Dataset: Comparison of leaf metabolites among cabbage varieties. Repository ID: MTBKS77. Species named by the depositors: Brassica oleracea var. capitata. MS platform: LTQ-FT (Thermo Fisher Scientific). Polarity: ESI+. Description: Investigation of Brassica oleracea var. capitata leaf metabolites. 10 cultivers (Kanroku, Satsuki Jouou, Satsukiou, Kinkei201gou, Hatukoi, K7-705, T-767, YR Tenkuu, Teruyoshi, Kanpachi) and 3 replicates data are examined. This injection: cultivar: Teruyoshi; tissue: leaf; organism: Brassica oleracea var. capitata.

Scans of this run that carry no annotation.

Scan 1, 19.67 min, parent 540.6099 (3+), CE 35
327.2906 / 3
370.1564 / 4
377.9609 / 7
379.0928 / 7
405.2162 / 4
419.0154 / 6
457.4943 / 3
489.8403 / 5
491.7615 / 7
498.1785 / 10
509.6638 / 5
518.9113 / 12
523.4050 / 9
525.8454 / 31
574.7338 / 9
582.7399 / 9
633.5643 / 6
648.2112 / 3
679.9885 / 15
736.5380 / 100
937.2932 / 4
1221.5421 / 5

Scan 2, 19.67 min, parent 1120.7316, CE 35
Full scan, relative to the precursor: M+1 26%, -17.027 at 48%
357.3421 / 16
442.9828 / 18
496.1248 / 18
570.7318 / 16
754.1473 / 16
777.9012 / 16
803.6301 / 10
852.2787 / 25
912.5679 / 13
926.2664 / 12
930.7881 / 23
948.5476 / 15
966.8840 / 13
989.8774 / 100
1007.4592 / 11
1010.3228 / 24
1025.7177 / 14
1050.6222 / 16
1057.9626 / 14
1060.9901 / 14
1093.5602 / 70
1096.1234 / 23

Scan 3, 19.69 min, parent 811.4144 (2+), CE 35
666.2007 / 14
680.0705 / 46
680.9229 / 16
722.6924 / 12
727.9140 / 5
736.6192 / 100
737.4496 / 27
787.8767 / 8
788.5381 / 13
793.3276 / 6
794.1708 / 4
801.8726 / 4
994.5842 / 4
1065.4004 / 7
1066.4680 / 5
1164.5007 / 14
1165.5040 / 15
1166.6293 / 4
1221.6111 / 6
1222.6425 / 7

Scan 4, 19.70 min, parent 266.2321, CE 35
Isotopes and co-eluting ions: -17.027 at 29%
138.1660 / 6
166.0811 / 7
167.0788 / 7
174.1237 / 8
174.9527 / 6
202.0609 / 56
203.0446 / 4
220.1132 / 4
237.9334 / 100
238.8493 / 4
248.1444 / 8
249.0467 / 8
249.9765 / 8
250.9467 / 27

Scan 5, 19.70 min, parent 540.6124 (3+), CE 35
226.7690 / 3
334.2715 / 4
360.3148 / 6
379.0949 / 14
407.2856 / 7
426.1826 / 3
443.4773 / 7
463.1599 / 6
491.2055 / 10
494.8276 / 6
497.5030 / 47
505.3544 / 5
509.6921 / 28
520.0783 / 9
523.2254 / 13
645.8028 / 7
671.1302 / 4
679.8598 / 3
685.9848 / 6
736.4369 / 100
737.2145 / 16
811.3973 / 4

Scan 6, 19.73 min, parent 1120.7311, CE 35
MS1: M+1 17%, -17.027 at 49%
345.9038 / 9
524.3436 / 14
545.7501 / 44
562.9804 / 27
645.8529 / 49
778.0234 / 69
836.0481 / 18
877.8420 / 67
878.5764 / 11
879.4521 / 31
880.9630 / 9
890.1243 / 46
946.7181 / 9
989.7983 / 100
1002.3760 / 18
1007.7190 / 16
1010.5555 / 53
1046.6090 / 20
1058.2223 / 51
1081.6130 / 26
1093.8506 / 15
1104.9020 / 26

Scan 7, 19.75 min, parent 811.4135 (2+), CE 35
666.0793 / 12
666.9167 / 3
680.1091 / 55
680.9626 / 10
722.6671 / 15
727.6838 / 3
736.6056 / 100
737.5131 / 21
788.1013 / 18
788.9613 / 4
793.2581 / 9
794.0046 / 4
802.1072 / 3
1065.4802 / 7
1066.5674 / 4
1164.5822 / 14
1165.5842 / 12
1221.5059 / 6
1222.5581 / 5

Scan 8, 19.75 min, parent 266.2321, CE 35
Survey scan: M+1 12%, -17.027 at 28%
138.1383 / 4
166.1245 / 20
201.9874 / 71
202.8507 / 7
225.1139 / 4
238.0871 / 100
248.1281 / 9
249.0720 / 21
250.0907 / 9
251.0384 / 28
251.9773 / 3

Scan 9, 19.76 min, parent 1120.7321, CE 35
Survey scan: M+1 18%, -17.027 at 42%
540.1521 / 8
545.7046 / 7
586.9286 / 9
666.2965 / 13
678.2966 / 9
777.8432 / 7
877.7001 / 15
878.3467 / 11
890.1139 / 20
912.7511 / 12
916.7551 / 7
921.8307 / 21
948.7689 / 18
969.9773 / 20
989.8916 / 100
994.9470 / 17
1001.8674 / 30
1007.6969 / 19
1054.9431 / 21
1090.4056 / 7
1093.5986 / 33
1103.6711 / 11

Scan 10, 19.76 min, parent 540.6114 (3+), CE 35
180.2604 / 7
208.1630 / 20
277.3226 / 7
308.1416 / 9
327.3250 / 29
331.2696 / 15
378.2148 / 36
409.2833 / 18
411.3734 / 83
421.8191 / 6
459.0878 / 100
481.0644 / 51
487.3901 / 51
499.5707 / 20
504.1050 / 24
507.5115 / 14
522.1701 / 83
523.3383 / 14
671.2932 / 18
736.4001 / 39
768.4029 / 13
931.4671 / 6

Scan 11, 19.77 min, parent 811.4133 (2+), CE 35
665.7729 / 5
666.5381 / 8
680.1201 / 47
680.9335 / 9
722.7224 / 12
727.7222 / 4
736.6151 / 100
737.4917 / 21
788.1183 / 21
788.8967 / 5
793.0704 / 7
793.9741 / 4
801.6409 / 4
1065.4807 / 6
1066.4622 / 6
1164.5568 / 15
1165.5740 / 11
1166.5188 / 3
1221.5720 / 6
1222.5603 / 5

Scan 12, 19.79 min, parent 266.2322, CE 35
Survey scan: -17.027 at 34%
138.1583 / 5
163.1762 / 5
165.9450 / 14
167.1595 / 5
174.0019 / 9
202.0472 / 56
220.8867 / 3
223.2357 / 4
237.9702 / 100
238.9930 / 4
248.0685 / 10
249.2164 / 13
250.7839 / 36

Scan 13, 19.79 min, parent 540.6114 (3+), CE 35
200.3209 / 9
284.7570 / 34
308.2670 / 24
316.3497 / 18
324.1043 / 9
361.2272 / 12
366.1680 / 7
412.6313 / 24
426.1938 / 33
438.9783 / 9
468.1510 / 31
469.2222 / 36
477.1536 / 32
495.0504 / 9
497.4750 / 58
515.9020 / 19
524.6972 / 23
526.0877 / 64
718.6409 / 13
736.6645 / 100
868.8970 / 9
1037.7145 / 19

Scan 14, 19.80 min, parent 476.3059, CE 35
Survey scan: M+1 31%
459.1990 / 100

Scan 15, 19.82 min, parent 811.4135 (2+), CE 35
666.0639 / 12
679.7825 / 23
680.5034 / 34
722.6525 / 13
723.4950 / 4
727.5808 / 3
736.6440 / 100
737.4360 / 17
788.1754 / 17
789.0620 / 4
793.6003 / 10
994.3870 / 4
1065.4963 / 5
1066.5911 / 5
1164.5149 / 14
1165.5798 / 11
1166.6154 / 3
1221.5554 / 6
1222.6333 / 4

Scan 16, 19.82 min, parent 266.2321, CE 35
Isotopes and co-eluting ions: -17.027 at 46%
87.0404 / 3
138.1003 / 4
163.0520 / 11
167.1292 / 7
202.0434 / 72
220.9660 / 4
222.1813 / 4
225.0673 / 6
229.8951 / 4
237.9804 / 100
239.0001 / 5
248.1566 / 15
249.2009 / 12
250.0891 / 11
251.0400 / 42

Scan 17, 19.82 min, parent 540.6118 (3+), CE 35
191.3248 / 10
233.1790 / 17
276.1652 / 35
276.9086 / 16
283.0664 / 38
287.3534 / 29
303.3648 / 30
383.0280 / 27
411.3489 / 17
432.2265 / 13
452.1893 / 29
478.1298 / 12
480.8251 / 20
482.7785 / 19
492.2108 / 28
497.2651 / 24
499.2276 / 28
508.9288 / 26
522.1344 / 29
523.2293 / 100
530.8307 / 58
812.5934 / 37

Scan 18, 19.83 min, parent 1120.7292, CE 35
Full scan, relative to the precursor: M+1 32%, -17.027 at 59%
412.2622 / 11
665.8276 / 9
757.9033 / 4
774.0128 / 3
775.0135 / 5
778.3549 / 4
789.9676 / 5
817.3555 / 10
878.0381 / 3
890.0782 / 13
912.1753 / 4
960.3687 / 6
989.3717 / 7
990.0383 / 100
994.6736 / 7
1001.7747 / 9
1007.7410 / 4
1010.3257 / 7
1053.4342 / 19
1059.0140 / 7
1093.5947 / 20
1101.9595 / 8

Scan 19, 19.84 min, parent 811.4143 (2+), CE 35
308.3557 / 4
666.1551 / 13
679.7979 / 24
680.4349 / 46
722.6874 / 13
728.0630 / 7
736.3231 / 59
737.0206 / 100
737.9393 / 6
788.1658 / 26
789.0621 / 7
793.2416 / 7
793.9543 / 6
801.8193 / 8
994.4182 / 5
1065.5609 / 9
1066.5361 / 6
1164.5228 / 19
1165.6217 / 14
1166.5714 / 5
1221.5199 / 7
1222.5216 / 7

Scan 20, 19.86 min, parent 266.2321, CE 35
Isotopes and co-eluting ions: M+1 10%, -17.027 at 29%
104.0723 / 10
163.0445 / 27
166.0169 / 9
167.0669 / 7
174.0295 / 4
202.0272 / 52
221.0751 / 3
222.9591 / 5
225.0312 / 3
237.9617 / 100
239.0290 / 3
247.8349 / 5
249.0986 / 16
250.0104 / 5
251.0913 / 25

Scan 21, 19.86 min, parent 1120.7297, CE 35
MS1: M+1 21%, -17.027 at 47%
387.3414 / 7
427.3947 / 21
567.0422 / 14
570.3129 / 26
604.2777 / 5
643.1962 / 14
678.2638 / 7
765.5734 / 4
766.9456 / 16
777.7878 / 15
790.1631 / 20
877.8274 / 31
879.5215 / 40
890.1676 / 25
988.2894 / 8
990.0461 / 100
994.4346 / 16
1007.7861 / 25
1049.6056 / 6
1076.4033 / 9
1077.8684 / 4
1102.4473 / 5

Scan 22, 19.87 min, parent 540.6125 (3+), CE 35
159.1094 / 25
179.0741 / 44
213.4674 / 23
250.3473 / 28
255.1699 / 18
310.2870 / 30
327.1075 / 41
346.1798 / 38
397.2640 / 30
404.7839 / 29
411.4234 / 38
456.1221 / 36
490.3702 / 27
504.4839 / 27
522.0925 / 100
524.9208 / 24
555.5557 / 42
584.4786 / 49
672.0287 / 71
686.1374 / 15
736.3566 / 69
977.6860 / 25

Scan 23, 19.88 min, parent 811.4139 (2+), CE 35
666.2508 / 11
679.7769 / 17
680.4510 / 41
722.7033 / 15
727.7064 / 6
736.6834 / 100
737.3987 / 22
788.2158 / 17
788.9748 / 4
793.7079 / 10
1065.4893 / 6
1066.4482 / 7
1164.5712 / 11
1165.5791 / 13
1166.6243 / 6
1221.5732 / 7
1222.5453 / 7

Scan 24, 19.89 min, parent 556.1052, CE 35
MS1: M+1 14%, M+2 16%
162.1148 / 14
410.0486 / 100

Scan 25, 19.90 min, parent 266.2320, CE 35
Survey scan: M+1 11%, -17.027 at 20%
104.1133 / 22
163.0611 / 22
166.0588 / 12
167.0204 / 8
202.0355 / 56
230.2357 / 4
237.9697 / 100
239.0582 / 5
248.0685 / 9
249.0993 / 6
250.0254 / 7
251.0219 / 27

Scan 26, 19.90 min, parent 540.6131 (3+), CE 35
186.2242 / 14
327.6411 / 10
345.0726 / 9
420.4437 / 9
428.4039 / 19
439.2967 / 6
441.2788 / 45
451.3514 / 20
456.1574 / 15
472.6102 / 15
473.2961 / 6
477.1906 / 14
491.1818 / 32
497.7191 / 27
498.3956 / 12
512.0908 / 10
515.1021 / 8
521.9990 / 16
523.5588 / 45
583.2071 / 9
736.7123 / 100
1315.5436 / 10

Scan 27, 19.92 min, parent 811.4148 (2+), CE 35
308.1934 / 3
666.1219 / 13
680.1091 / 47
681.0067 / 11
722.3975 / 5
723.0822 / 10
727.6957 / 5
736.6215 / 100
737.4868 / 22
787.8298 / 8
788.5607 / 15
793.1642 / 6
794.1137 / 5
801.8160 / 5
994.4102 / 3
995.4995 / 4
1065.4952 / 7
1066.4480 / 4
1164.5743 / 15
1165.6102 / 14
1221.6323 / 6
1222.6316 / 5

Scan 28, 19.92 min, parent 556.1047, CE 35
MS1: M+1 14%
162.1396 / 13
410.0706 / 100

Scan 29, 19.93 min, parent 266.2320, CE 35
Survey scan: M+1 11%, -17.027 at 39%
163.0795 / 10
166.0038 / 9
167.0543 / 5
173.9783 / 6
202.0036 / 39
203.1119 / 4
221.0783 / 3
238.0019 / 100
248.2053 / 11
249.0876 / 33
250.0972 / 8
250.9899 / 37

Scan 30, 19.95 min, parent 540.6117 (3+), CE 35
318.3262 / 6
327.1393 / 5
343.2597 / 21
350.2444 / 47
363.2112 / 6
368.3052 / 5
378.0836 / 23
390.0285 / 19
419.2582 / 13
422.8239 / 6
424.1489 / 8
466.5392 / 36
469.3855 / 20
481.1308 / 13
481.9604 / 30
491.3482 / 24
498.1550 / 55
522.2325 / 100
525.0989 / 25
736.2947 / 93
1221.5774 / 6
